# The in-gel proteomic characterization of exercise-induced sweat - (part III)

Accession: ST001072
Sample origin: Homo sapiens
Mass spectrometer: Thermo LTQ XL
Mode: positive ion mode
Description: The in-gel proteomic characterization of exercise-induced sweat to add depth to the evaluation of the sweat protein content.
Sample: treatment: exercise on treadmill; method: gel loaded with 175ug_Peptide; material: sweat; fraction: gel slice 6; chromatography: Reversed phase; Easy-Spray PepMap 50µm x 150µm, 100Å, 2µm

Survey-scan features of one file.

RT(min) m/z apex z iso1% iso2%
13.96 859.780 8.5e3 - - -
13.96 515.891 6.5e3 - - -
13.96 600.865 4.7e3 - - -
13.96 800.827 4.5e3 - - -
13.96 1240.744 4.0e3 - - -
14.01 927.754 5.0e3 - - -
14.07 594.925 4.8e3 - - -
14.07 1120.746 4.7e3 - - -
14.10 702.804 8.1e3 - - -
14.10 749.765 6.3e3 - - -
14.10 615.829 5.8e3 - - -
14.10 541.790 5.7e3 - - -
14.10 875.707 4.9e3 - - -
14.12 1014.722 7.1e3 - - -
14.12 891.718 6.6e3 - - -
14.12 696.786 6.3e3 - - -
14.12 484.853 4.4e3 - - -
14.15 1011.686 5.9e3 - - -
14.15 682.879 4.1e3 - - -
14.15 838.776 3.5e3 - - -
14.15 713.873 3.3e3 - - -
14.15 1037.688 3.2e3 - - -
14.18 588.838 6.7e3 - - -
14.18 536.831 4.1e3 - - -
14.21 606.771 7.1e3 - - -
14.21 727.782 6.9e3 - - -
14.21 872.704 6.6e3 - - -
14.21 775.808 6.4e3 - - -
14.21 765.739 5.4e3 - - -
14.21 886.761 4.9e3 - - -
14.21 959.739 4.7e3 - - -
14.21 436.871 4.4e3 - - -
14.23 674.853 7.8e3 - - -
14.23 814.817 5.8e3 - - -
14.23 442.908 5.6e3 - - -
14.25 430.853 1.2e4 - - -
14.25 429.089 8.4e3 - - -
14.25 836.799 6.9e3 - - -
14.25 1147.694 6.6e3 - - -
14.25 1108.711 6.4e3 - - -
14.25 750.784 6.3e3 - - -
14.25 517.844 5.7e3 - - -
14.25 875.744 5.5e3 - - -
14.25 1072.678 4.0e3 - - -
14.27 720.812 4.7e3 - - -
14.27 592.819 4.7e3 - - -
14.32 578.882 6.5e3 - - -
14.32 763.797 5.6e3 - - -
14.32 968.739 4.8e3 - - -
14.37 442.846 4.1e3 - - -
14.40 403.852 8.5e3 - - -
14.40 1521.705 5.6e3 - - -
14.40 374.904 4.3e3 - - -
14.40 474.885 3.3e3 - - -
14.43 639.833 9.2e3 - - -
14.43 356.070 6.3e3 - - -
14.43 1234.732 5.8e3 - - -
14.43 1027.692 5.0e3 - - -
14.43 487.823 4.4e3 - - -
14.43 852.806 3.0e3 - - -
14.45 827.807 6.4e3 - - -
14.45 702.803 6.1e3 - - -
14.45 745.748 5.7e3 - - -
14.45 596.837 4.6e3 - - -
14.45 421.861 4.4e3 - - -
14.45 901.710 4.2e3 - - -
14.45 661.824 3.8e3 - - -
14.45 540.815 3.8e3 - - -
14.45 778.785 3.5e3 - - -
14.53 602.846 5.3e3 - - -
14.53 631.800 4.5e3 - - -
14.53 1033.711 4.3e3 - - -
14.53 400.985 3.9e3 - - -
14.59 846.754 5.2e3 - - -
14.61 761.759 8.3e3 - - -
14.61 787.749 7.0e3 - - -
14.63 844.815 5.8e3 - - -
14.63 569.824 5.3e3 - - -
14.63 749.765 4.8e3 - - -
14.63 713.794 4.5e3 - - -
14.63 1166.670 3.8e3 - - -
14.63 515.892 3.8e3 - - -
14.63 560.812 3.7e3 - - -
14.63 470.873 3.6e3 - - -
14.63 577.847 3.2e3 - - -
14.68 907.692 8.4e3 - - -
14.68 723.805 7.0e3 - - -
14.68 830.782 3.7e3 - - -
14.70 566.828 9.9e3 - - -
14.70 838.797 5.9e3 - - -
14.70 682.883 3.3e3 - - -
14.73 881.762 7.0e3 - - -
14.75 1104.773 7.5e3 - - -
14.75 696.786 4.9e3 - - -
14.75 590.853 4.3e3 - - -
14.75 360.028 3.9e3 - - -
14.77 628.786 9.2e3 - - -
14.77 874.745 6.4e3 - - -
14.77 1027.694 5.2e3 - - -
14.77 705.800 4.8e3 - - -
14.77 859.804 3.4e3 - - -
14.80 734.844 6.0e3 - - -
14.80 442.908 5.6e3 - - -
14.80 362.853 4.8e3 - - -
14.83 801.783 7.5e3 - - -
14.83 568.872 5.1e3 - - -
14.83 556.888 4.2e3 - - -
14.83 797.798 4.1e3 - - -
14.83 838.783 3.5e3 - - -
14.89 586.875 5.9e3 - - -
14.89 781.763 5.1e3 - - -
14.89 592.817 5.0e3 - - -
14.89 812.765 3.9e3 - - -
14.92 713.874 5.7e3 - - -
14.92 709.817 4.9e3 - - -
14.92 416.901 3.9e3 - - -
14.98 625.784 7.0e3 - - -
14.98 760.782 4.0e3 - - -
14.99 742.746 6.6e3 - - -
14.99 674.852 5.6e3 - - -
14.99 764.761 5.5e3 - - -
14.99 578.844 4.0e3 - - -
14.99 452.881 3.7e3 - - -
14.99 376.888 2.6e3 - - -
15.02 614.809 5.2e3 - - -
15.02 859.779 4.0e3 - - -
15.05 557.832 1.1e4 - - -
15.05 703.808 4.4e3 - - -
15.09 360.028 6.4e3 - - -
15.17 900.736 7.1e3 - - -
15.17 1521.807 6.1e3 - - -
15.17 1163.667 5.5e3 - - -
15.17 1030.691 4.1e3 - - -
15.17 484.852 4.0e3 - - -
15.19 705.800 6.3e3 - - -
15.19 745.787 4.8e3 - - -
15.19 838.839 4.4e3 - - -
15.19 671.764 3.7e3 - - -
15.24 587.791 4.5e3 - - -
15.24 700.825 4.3e3 - - -
15.24 783.773 3.0e3 - - -
15.24 698.827 2.5e3 - - -
15.26 362.853 5.4e3 - - -
15.26 959.740 5.2e3 - - -
15.26 770.779 4.3e3 - - -
15.26 409.808 3.2e3 - - -
15.26 442.846 3.2e3 - - -
15.29 569.824 5.9e3 - - -
15.29 1033.709 4.3e3 - - -
15.29 541.790 3.1e3 - - -
15.31 669.783 5.5e3 - - -
15.31 676.789 3.7e3 - - -
15.34 738.769 5.9e3 - - -
15.34 724.813 5.8e3 - - -
15.34 510.825 3.1e3 - - -
15.34 468.912 3.0e3 - - -
15.38 494.849 5.7e3 - - -
15.38 845.790 3.6e3 - - -
15.38 596.837 3.4e3 - - -
15.38 400.861 3.1e3 - - -
15.40 487.823 4.3e3 - - -
15.40 843.751 4.2e3 - - -
15.40 750.783 4.0e3 - - -
15.40 582.801 3.6e3 - - -
15.40 778.785 3.5e3 - - -
15.40 682.902 2.9e3 - - -
15.42 881.763 7.0e3 - - -
15.42 361.026 3.9e3 - - -
15.42 361.852 3.8e3 - - -
15.42 442.846 3.5e3 - - -
15.42 598.868 3.4e3 - - -
15.45 886.737 4.2e3 - - -
15.45 911.783 3.8e3 - - -
15.50 440.869 1.1e4 - - -
15.50 421.862 5.1e3 - - -
15.50 590.853 4.2e3 - - -
15.50 586.876 4.1e3 - - -
15.50 696.787 4.0e3 - - -
15.50 524.901 3.4e3 - - -
15.58 828.837 4.0e3 - - -
15.58 515.892 2.6e3 - - -
15.60 615.830 5.1e3 - - -
15.60 669.784 4.6e3 - - -
15.60 556.888 4.0e3 - - -
15.60 500.825 3.1e3 - - -
15.66 1020.739 3.9e3 - - -
15.66 470.886 3.7e3 - - -
15.74 891.717 5.3e3 - - -
15.74 452.881 5.1e3 - - -
15.77 745.748 4.8e3 - - -
15.77 620.826 3.5e3 - - -
15.80 838.798 5.5e3 - - -
15.82 533.809 4.9e3 - - -
15.82 591.807 3.7e3 - - -
15.82 859.739 3.1e3 - - -
15.85 706.841 5.2e3 - - -
15.85 494.849 4.6e3 - - -
15.85 627.822 4.4e3 - - -
15.85 567.834 3.7e3 - - -
15.85 756.802 3.4e3 - - -
15.85 773.722 3.0e3 - - -
15.88 587.854 6.7e3 - - -
15.88 470.874 6.3e3 - - -
15.88 734.844 4.5e3 - - -
15.88 487.823 4.2e3 - - -
15.88 772.769 3.9e3 - - -
15.88 461.849 3.3e3 - - -
15.88 627.782 3.0e3 - - -
15.94 416.901 3.4e3 - - -
15.94 638.251 3.3e3 - - -
15.94 436.891 3.0e3 - - -
15.94 768.744 2.7e3 - - -
15.97 517.845 4.6e3 - - -
15.97 808.742 3.2e3 - - -
15.99 705.800 4.1e3 - - -
15.99 556.888 4.0e3 - - -
15.99 550.770 3.8e3 - - -
15.99 807.801 3.7e3 - - -
15.99 727.782 3.4e3 - - -
16.04 560.812 4.2e3 - - -
16.04 578.883 4.0e3 - - -
16.04 709.816 3.5e3 - - -
16.04 374.854 3.4e3 - - -
16.10 844.815 4.4e3 - - -
16.10 775.807 3.4e3 - - -
16.10 697.850 2.5e3 - - -
16.15 631.800 5.8e3 - - -
16.15 724.814 4.3e3 - - -
16.15 968.797 3.4e3 - - -
16.18 765.737 5.1e3 - - -
16.18 630.783 3.8e3 - - -
16.18 468.911 3.6e3 - - -
16.18 374.904 3.5e3 - - -
16.18 587.792 3.3e3 - - -
16.18 470.886 2.7e3 - - -
16.18 479.816 2.6e3 - - -
16.24 801.784 4.0e3 - - -
16.24 442.908 3.9e3 - - -
16.24 518.827 3.1e3 - - -
16.24 619.806 3.1e3 - - -
16.26 602.846 3.6e3 - - -
16.26 357.067 3.5e3 - - -
16.26 745.787 3.3e3 - - -
16.28 362.853 4.9e3 - - -
16.28 884.764 4.0e3 - - -
16.28 874.746 3.1e3 - - -
16.28 787.747 3.0e3 - - -
16.30 591.808 4.9e3 - - -
16.30 900.736 3.4e3 - - -
16.32 578.883 2.8e3 - - -
16.32 596.837 2.8e3 - - -
16.32 740.748 2.7e3 - - -
16.35 570.827 5.4e3 - - -
16.35 872.705 4.5e3 - - -
16.35 627.822 4.3e3 - - -
16.35 620.826 3.2e3 - - -
16.35 416.901 2.9e3 - - -
16.42 617.273 6.6e3 - - -
16.42 625.784 4.3e3 - - -
16.42 484.853 4.1e3 - - -
16.49 763.798 3.8e3 - - -
16.49 468.912 3.4e3 - - -
16.49 665.807 2.9e3 - - -
16.49 464.889 2.2e3 - - -
16.55 616.269 2.6e4 - - -
16.55 638.251 4.2e3 - - -
16.55 376.887 4.0e3 - - -
16.58 848.795 3.7e3 - - -
16.58 700.825 3.5e3 - - -
16.58 582.801 3.4e3 - - -
16.60 614.811 4.7e3 - - -
16.60 570.867 3.1e3 - - -
16.60 660.233 3.0e3 - - -
16.62 860.787 4.0e3 - - -
16.70 781.763 3.1e3 - - -
16.72 598.869 3.9e3 - - -
16.74 596.837 3.8e3 - - -
16.74 907.687 2.9e3 - - -
16.74 1092.732 2.5e3 - - -
16.76 639.833 4.7e3 - - -
16.76 1098.754 2.3e3 - - -
16.78 484.853 2.5e3 - - -
16.80 606.772 3.6e3 - - -
16.80 533.810 2.9e3 - - -
16.80 431.917 2.9e3 - - -
16.80 370.883 2.5e3 - - -
16.82 360.915 5.3e3 - - -
16.82 357.068 2.5e3 - - -
16.82 749.765 2.5e3 - - -
16.82 897.735 2.4e3 - - -
16.82 461.849 2.3e3 - - -
16.84 900.737 3.1e3 - - -
16.84 765.757 2.9e3 - - -
16.84 619.807 2.3e3 - - -
16.86 487.823 4.2e3 - - -
16.88 496.881 3.2e3 - - -
16.94 412.910 5.2e3 - - -
16.94 561.816 2.7e3 - - -
17.05 498.828 3.4e3 - - -
17.05 1603.454 2.4e3 - - -
17.20 570.827 4.1e3 - - -
17.20 577.898 2.7e3 - - -
17.22 566.889 2.9e3 - - -
17.22 361.026 2.7e3 - - -
17.29 454.901 6.9e3 - - -
17.32 376.887 5.2e3 - - -
17.32 772.770 3.6e3 - - -
17.34 625.784 3.8e3 - - -
17.34 442.908 3.2e3 - - -
17.63 680.407 4.8e4 - - -
17.63 726.338 4.8e4 1 30 27
17.63 508.347 4.5e4 1 27 -
17.63 667.372 3.6e4 - - -
17.63 373.281 2.1e4 - - -
17.63 772.405 1.5e4 1 49 -
17.63 737.385 1.4e4 - - -
17.63 468.355 1.3e4 - - -
17.63 663.377 1.0e4 - - -
17.63 803.347 1.0e4 - - -
17.63 862.314 9.3e3 - - -
17.63 888.386 8.5e3 - - -
17.63 689.354 6.0e3 - - -
17.63 381.195 5.5e3 - - -
17.63 451.861 3.7e3 - - -
17.78 638.418 4.5e4 1 35 -
17.78 355.271 3.2e4 - - -
17.78 679.383 1.5e4 1 30 -
17.78 786.345 7.6e3 - - -
17.78 820.320 6.6e3 - - -
17.78 754.413 6.5e3 - - -
17.78 752.412 6.5e3 - - -
17.78 478.307 6.3e3 - - -
17.78 716.383 6.1e3 - - -
17.78 919.342 5.6e3 - - -
17.78 765.339 5.3e3 - - -
17.93 924.358 1.9e4 1 35 -
17.93 689.252 1.4e4 - - -
17.93 761.308 7.9e3 - - -
17.93 894.365 7.8e3 - - -
17.93 705.346 7.4e3 - - -
17.93 805.358 7.3e3 - - -
17.93 1070.288 6.5e3 - - -
17.93 763.304 6.3e3 - - -
17.93 763.360 4.9e3 - - -
17.93 695.269 4.5e3 - - -
17.93 688.384 4.3e3 - - -
17.93 698.369 4.2e3 - - -
18.08 710.366 2.6e4 1 29 -
18.08 703.349 2.0e4 - - -
18.08 681.410 1.4e4 - - -
18.08 934.312 9.0e3 - - -
18.08 581.277 7.4e3 - - -
18.08 617.253 6.9e3 - - -
18.08 623.382 6.2e3 - - -
18.08 758.340 6.0e3 - - -
18.08 784.298 5.8e3 - - -
18.08 787.321 5.1e3 - - -
18.08 469.358 4.8e3 - - -
18.22 856.297 7.2e3 - - -
18.22 940.330 5.4e3 - - -
18.22 494.279 5.3e3 - - -
18.22 620.409 4.4e3 - - -
18.22 700.413 3.7e3 - - -
18.37 675.392 6.6e3 - - -
18.37 778.373 6.6e3 - - -
18.37 734.363 6.5e3 - - -
18.37 715.403 4.5e3 - - -
18.37 570.253 4.3e3 - - -
18.37 569.825 3.6e3 - - -
18.37 750.374 3.6e3 - - -
18.52 559.294 4.1e4 - - -
18.52 591.232 1.0e4 - - -
18.52 656.429 6.7e3 - - -
18.52 520.286 5.6e3 - - -
18.52 590.224 4.7e3 - - -
18.52 739.326 4.5e3 - - -
18.52 835.183 4.0e3 - - -
18.52 690.256 3.1e3 - - -
18.62 604.219 1.0e4 - - -
18.62 519.301 6.1e3 - - -
18.68 477.280 1.1e4 - - -
18.68 727.329 8.6e3 - - -
18.68 381.211 6.9e3 - - -
18.68 537.300 6.9e3 - - -
18.68 762.377 5.9e3 - - -
18.68 819.209 3.5e3 - - -
18.78 538.316 2.0e4 - - -
18.78 560.298 1.0e4 - - -
18.78 673.287 7.7e3 - - -
18.78 575.259 7.1e3 - - -
18.78 509.217 6.4e3 - - -
18.78 438.250 5.4e3 - - -
18.78 783.355 4.6e3 - - -
18.78 516.315 3.5e3 - - -
18.78 370.883 2.6e3 - - -
18.90 539.288 6.1e3 - - -
18.90 478.264 5.3e3 - - -
18.90 499.262 5.3e3 - - -
18.90 640.414 3.4e3 - - -
18.90 442.908 3.1e3 - - -
